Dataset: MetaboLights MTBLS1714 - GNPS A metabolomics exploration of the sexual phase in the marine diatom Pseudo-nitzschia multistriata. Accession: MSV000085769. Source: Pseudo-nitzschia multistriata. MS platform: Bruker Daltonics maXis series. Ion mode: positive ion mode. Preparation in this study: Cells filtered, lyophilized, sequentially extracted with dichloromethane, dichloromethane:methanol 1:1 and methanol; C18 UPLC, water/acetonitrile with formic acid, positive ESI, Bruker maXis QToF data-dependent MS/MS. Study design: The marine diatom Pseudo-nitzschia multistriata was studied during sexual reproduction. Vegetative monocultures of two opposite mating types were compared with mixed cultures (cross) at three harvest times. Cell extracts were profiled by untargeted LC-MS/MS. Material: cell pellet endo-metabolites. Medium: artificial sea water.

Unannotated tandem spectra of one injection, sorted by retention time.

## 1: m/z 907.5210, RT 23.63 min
90.9764	9.3
362.9253	7.0
459.2171	14.7
460.2228	8.7
479.1618	18.1
480.1673	10.2
481.1603	7.6
493.1783	19.8
494.1842	22.2
495.1900	18.9
496.1863	9.5
539.1836	8.0
567.2142	22.0
568.2192	9.6
569.2133	9.1
626.2287	9.9
627.2360	100.0
628.2388	50.5
629.2350	44.3
630.2371	15.8
905.5331	18.2
907.5325	11.2

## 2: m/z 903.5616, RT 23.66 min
459.2181	14.7
460.2223	6.9
465.1479	5.4
467.1989	6.8
479.1626	22.4
480.1690	10.1
481.1759	5.3
493.1779	22.2
494.1853	25.6
495.1918	15.3
496.1895	5.0
503.2438	6.5
507.1941	5.2
539.1831	9.3
567.2151	22.7
568.2165	6.0
625.2631	6.5
626.2286	8.0
627.2352	100.0
628.2372	32.0
629.2344	16.7
903.5592	13.2

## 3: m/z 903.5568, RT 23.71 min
90.9766	5.3
430.9135	5.4
459.2174	13.6
460.2217	6.2
465.1464	6.0
479.1617	20.8
480.1678	11.0
481.1739	5.0
493.1780	20.7
494.1843	23.3
495.1914	17.0
496.1934	4.8
503.2432	8.0
539.1840	8.2
567.2144	19.8
625.2637	8.4
626.2272	9.9
627.2355	100.0
628.2385	33.3
629.2341	15.6
885.5494	4.9
903.5601	14.8

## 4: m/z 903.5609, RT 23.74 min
90.9765	4.6
430.9133	5.4
459.2167	11.6
460.2221	6.5
467.1989	5.0
479.1619	19.0
480.1676	7.7
493.1775	16.8
494.1844	20.7
495.1914	10.5
496.1937	4.2
503.2432	7.1
507.1934	4.8
539.1833	6.3
567.2142	16.1
568.2184	4.8
625.2645	8.6
626.2275	9.4
627.2355	100.0
628.2385	30.8
629.2340	14.7
903.5615	15.7

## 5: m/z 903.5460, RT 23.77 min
430.9127	4.5
459.2177	14.1
460.2223	6.0
465.2272	5.1
467.1993	4.5
479.1616	19.1
480.1676	7.3
481.1760	5.5
493.1779	15.7
494.1853	24.0
495.1915	12.6
503.2439	7.0
507.1939	4.9
539.1828	6.8
567.2158	19.7
568.2186	6.4
625.2637	10.6
626.2289	8.8
627.2355	100.0
628.2385	30.2
629.2329	16.0
885.5510	5.0

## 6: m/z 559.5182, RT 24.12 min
559.5167	100.0

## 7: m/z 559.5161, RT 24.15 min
559.5166	100.0

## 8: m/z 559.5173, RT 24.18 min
559.3807	3.3
559.5155	100.0

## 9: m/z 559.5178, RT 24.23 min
559.3806	3.3
559.5163	100.0

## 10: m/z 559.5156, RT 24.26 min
559.5151	100.0

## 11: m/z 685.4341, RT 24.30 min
685.4343	100.0

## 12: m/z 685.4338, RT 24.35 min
685.4344	100.0

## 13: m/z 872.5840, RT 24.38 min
417.2074	6.6
431.1859	18.9
432.1919	12.9
433.2379	26.2
434.2427	11.4
445.2011	26.8
446.2079	20.6
447.2163	20.4
448.2208	7.2
459.2177	35.4
460.2242	61.4
461.2310	50.3
462.2350	14.8
473.2332	9.4
505.2225	25.6
506.2264	8.2
533.2540	56.7
534.2574	21.0
592.2667	15.7
593.2745	54.8
594.2786	17.8
872.5749	100.0

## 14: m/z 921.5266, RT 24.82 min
449.1544	4.9
483.2175	6.9
493.1770	5.0
509.1729	5.2
519.1944	5.1
522.1796	6.4
537.2054	14.7
538.2074	4.9
539.2014	4.8
625.2199	100.0
626.2224	40.6
627.2178	33.4
628.2222	7.6
642.2217	6.4
643.2303	32.9
644.2309	13.9
645.2294	11.5
903.5188	16.5
904.5203	15.3
905.5139	7.2
921.5283	6.1

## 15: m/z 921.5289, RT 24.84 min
483.2181	9.4
493.1796	6.2
496.1655	5.2
507.1621	5.6
521.1715	5.4
522.1804	10.7
523.1862	5.7
537.2056	13.1
538.2106	6.0
539.2002	5.4
625.2203	100.0
626.2234	36.9
627.2188	38.5
628.2210	12.0
642.2233	6.1
643.2306	38.5
644.2336	15.5
645.2313	13.1
903.5199	13.0
904.5184	13.0
905.5196	7.3
921.5247	6.4

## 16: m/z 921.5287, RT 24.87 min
427.1894	5.4
464.1764	5.9
495.1570	4.9
499.2121	5.2
507.1574	6.1
522.1765	7.1
523.1882	7.8
537.2050	14.6
565.2023	5.2
625.2208	100.0
626.2241	38.8
627.2193	31.1
628.2242	10.9
642.2200	5.9
643.2309	36.7
644.2336	14.1
645.2302	11.2
646.2313	5.1
903.5186	14.2
904.5228	8.3
905.5198	9.1
921.5299	5.3

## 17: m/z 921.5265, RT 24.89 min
483.2164	5.6
493.1788	6.1
496.1632	5.4
504.1683	5.7
507.1557	6.0
509.1710	5.7
522.1802	8.1
523.1870	7.4
537.2042	15.2
539.2014	5.4
625.2200	100.0
626.2233	43.8
627.2186	35.9
628.2192	7.8
642.2236	7.4
643.2307	37.5
644.2332	15.9
645.2297	13.8
903.5170	16.8
904.5220	7.8
905.5162	9.6
921.5235	5.2

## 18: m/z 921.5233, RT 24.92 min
483.2160	7.3
493.1758	5.5
494.1831	5.8
507.1566	5.7
519.1944	6.2
522.1791	5.8
523.1859	6.9
537.2046	16.7
538.2064	6.5
539.2015	5.6
625.2194	100.0
626.2223	39.7
627.2185	36.4
628.2208	9.8
642.2210	8.4
643.2302	43.5
644.2322	14.4
645.2292	14.5
903.5156	17.1
904.5187	14.8
905.5169	8.7
921.5262	7.7

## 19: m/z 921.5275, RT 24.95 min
483.2194	5.7
493.1793	5.1
507.1583	5.1
519.1940	5.7
522.1811	8.4
523.1868	6.3
537.2044	13.9
538.2077	6.1
539.2040	4.6
593.1945	4.6
625.2202	100.0
626.2227	40.9
627.2184	32.2
628.2211	8.7
642.2216	6.6
643.2307	40.6
644.2338	14.3
645.2292	15.9
903.5175	16.4
904.5220	8.7
905.5193	8.4
921.5281	7.4

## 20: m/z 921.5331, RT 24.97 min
456.2281	4.4
464.1745	6.1
483.2166	6.1
507.1574	5.0
509.1735	5.9
522.1790	7.3
523.1866	7.2
537.2046	14.2
538.2084	5.5
539.2018	5.7
625.2207	100.0
626.2244	43.3
627.2188	32.8
628.2206	10.6
642.2236	6.2
643.2303	35.3
644.2335	16.1
645.2281	12.0
903.5178	16.0
904.5209	9.4
905.5190	8.3
921.5283	6.5

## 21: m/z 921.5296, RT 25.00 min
427.1900	4.8
464.1740	4.4
483.2187	4.7
484.2211	4.3
493.1784	6.8
521.1716	4.5
522.1801	6.8
523.1894	6.1
537.2047	10.7
625.2204	100.0
626.2237	40.1
627.2191	35.2
628.2206	11.6
642.2222	6.9
643.2313	36.6
644.2344	14.0
645.2308	12.9
646.2327	4.9
903.5173	14.5
904.5195	11.6
905.5182	6.3
921.5300	8.0

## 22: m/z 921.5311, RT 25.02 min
464.1759	5.3
483.2165	5.2
493.1783	5.8
494.1853	4.4
507.1568	4.4
522.1803	8.5
523.1877	8.0
537.2039	15.3
538.2075	4.9
539.2024	5.4
625.2200	100.0
626.2233	38.4
627.2189	33.7
628.2219	11.5
642.2227	6.0
643.2306	32.3
644.2332	14.2
645.2292	9.5
903.5162	17.6
904.5219	8.2
905.5195	9.2
921.5270	6.4

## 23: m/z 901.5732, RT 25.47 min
430.2135	15.3
447.2166	14.5
457.2377	12.4
459.2171	12.7
475.2123	70.3
476.2177	48.3
477.2225	13.0
487.2113	12.7
488.2187	14.7
489.2270	13.3
503.2432	35.9
521.2542	15.6
531.2383	15.5
563.2643	13.5
591.2591	100.0
592.2621	42.1
622.2772	12.8
623.2853	69.1
624.2881	23.4
869.5557	28.2
870.5571	14.7
901.5818	71.4

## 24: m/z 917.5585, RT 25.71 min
420.2295	26.5
421.2366	14.9
447.2168	19.3
463.2122	10.9
465.2273	95.8
466.2304	30.1
479.2423	25.5
488.2186	20.1
491.2069	54.9
492.2106	22.9
503.2429	100.0
504.2465	39.3
521.2543	14.8
537.2495	15.2
565.2449	12.4
579.2586	21.0
607.2524	21.4
639.2805	72.8
640.2828	26.5
885.5507	90.6
886.5529	60.1
887.5577	18.4

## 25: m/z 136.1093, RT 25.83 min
106.0649	5.1
120.0810	8.5
121.0886	14.6
122.0845	4.9
134.0961	10.1
136.1121	100.0

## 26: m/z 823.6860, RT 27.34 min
226.9516	5.7
547.4693	3.6
569.4543	6.8
821.6638	6.1
823.6765	100.0

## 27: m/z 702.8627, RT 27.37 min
90.9766	36.8
158.9642	11.5
216.9219	1.6
226.9516	100.0
227.9544	4.5
228.9559	1.4
288.9228	1.5
294.9392	9.6
362.9266	21.6
363.9315	1.6
430.9136	8.0

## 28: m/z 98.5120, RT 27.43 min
55.9342	10.6
57.9348	10.1
59.9302	3.7
68.9936	5.4
70.9417	2.9
72.9369	46.4
74.9373	3.1
77.9986	46.4
78.9989	6.7
81.9374	21.3
82.9964	17.5
83.9970	2.7
86.0058	3.3
87.0039	100.0
88.0042	23.2
89.0020	6.1
96.0094	18.6
97.0095	16.8

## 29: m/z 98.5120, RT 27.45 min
55.9344	6.5
57.9346	4.4
59.9300	2.0
68.9934	6.8
70.9417	2.7
72.9371	37.7
74.9374	2.3
77.0010	2.9
77.9985	44.6
78.9989	6.1
81.9373	19.5
82.9964	21.1
83.9967	3.8
86.0061	4.0
87.0039	100.0
88.0040	14.7
89.0019	4.7
90.9474	2.4
95.9533	2.0
96.0092	15.7
96.9996	4.2
97.0096	9.0

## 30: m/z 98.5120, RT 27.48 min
55.9343	4.1
57.9346	2.0
68.9934	6.5
70.9413	1.4
72.9369	26.9
77.0009	1.6
77.9986	46.8
78.9985	3.4
79.9962	1.4
81.9373	12.3
82.9964	24.3
83.9966	2.0
86.0064	3.2
87.0039	100.0
88.0042	9.1
89.0019	2.3
90.9476	2.1
96.0093	16.2
96.9997	5.2
97.0096	6.7

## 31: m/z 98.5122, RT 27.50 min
55.9344	4.3
57.9346	1.4
68.9935	7.9
70.9416	2.3
72.9371	29.6
77.0009	2.9
77.9987	56.8
78.9990	4.4
81.9376	14.1
81.9991	1.1
82.9965	26.2
83.9969	1.2
86.0065	4.4
87.0041	100.0
88.0044	9.0
89.0023	1.7
90.9480	1.5
95.0111	1.2
96.0093	17.0
96.9999	4.0
97.0100	5.0

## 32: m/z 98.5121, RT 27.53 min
55.9344	3.4
68.9935	7.1
70.9419	1.5
72.9371	25.1
77.0009	2.6
77.9987	48.9
78.9990	2.5
81.9374	11.7
82.9966	24.8
86.0064	5.0
87.0040	100.0
88.0044	5.7
89.0018	1.5
90.9477	1.9
96.0095	16.4
96.9996	4.3
97.0095	3.0

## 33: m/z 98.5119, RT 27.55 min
55.9345	4.1
68.9934	7.7
70.9417	1.2
72.9371	24.7
77.0010	2.1
77.9987	53.7
78.9988	3.7
81.9375	13.7
81.9994	1.1
82.9965	24.8
83.9969	1.2
86.0062	3.6
87.0040	100.0
88.0045	4.8
89.0019	1.4
90.9477	1.4
95.9536	1.3
96.0095	17.1
96.9998	3.6
97.0096	2.6

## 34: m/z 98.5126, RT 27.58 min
55.9344	3.9
68.9934	5.6
70.9417	1.7
72.9371	30.3
77.0011	1.5
77.9987	43.3
78.9990	2.9
81.9374	14.9
82.9967	15.0
86.0064	4.9
87.0041	100.0
88.0043	5.8
89.0021	1.5
90.9477	2.0
95.0114	1.1
96.0095	16.5
96.9999	3.5
97.0091	3.1

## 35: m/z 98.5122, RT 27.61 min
55.9343	3.9
68.9937	7.9
70.9420	2.0
72.9373	25.3
77.0013	2.3
77.9989	45.6
78.9990	2.7
81.9374	13.9
82.9967	23.8
83.9972	1.3
86.0064	4.5
87.0042	100.0
88.0049	4.4
89.0023	1.3
90.9476	2.0
95.0118	1.3
96.0096	16.4
97.0003	2.9
97.0097	2.9

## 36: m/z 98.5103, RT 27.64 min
55.9344	4.6
57.9347	1.5
68.9933	6.5
70.9417	1.2
72.9370	28.9
77.0007	2.3
77.9986	45.1
78.9988	2.1
81.9374	14.9
81.9989	1.3
82.9964	18.5
86.0063	4.7
87.0039	100.0
88.0042	4.4
89.0017	1.1
90.9479	1.9
96.0093	19.4
97.0000	3.0
97.0093	3.1

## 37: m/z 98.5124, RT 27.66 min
55.9342	6.9
57.9344	2.1
68.9934	4.9
70.9418	2.1
72.9369	40.3
77.0006	1.7
77.9985	37.0
79.9415	2.1
81.9374	16.2
82.9965	14.2
86.0062	3.7
87.0039	100.0
88.0041	4.1
90.9478	3.2
96.0093	22.8
96.9993	3.5
97.0096	3.6
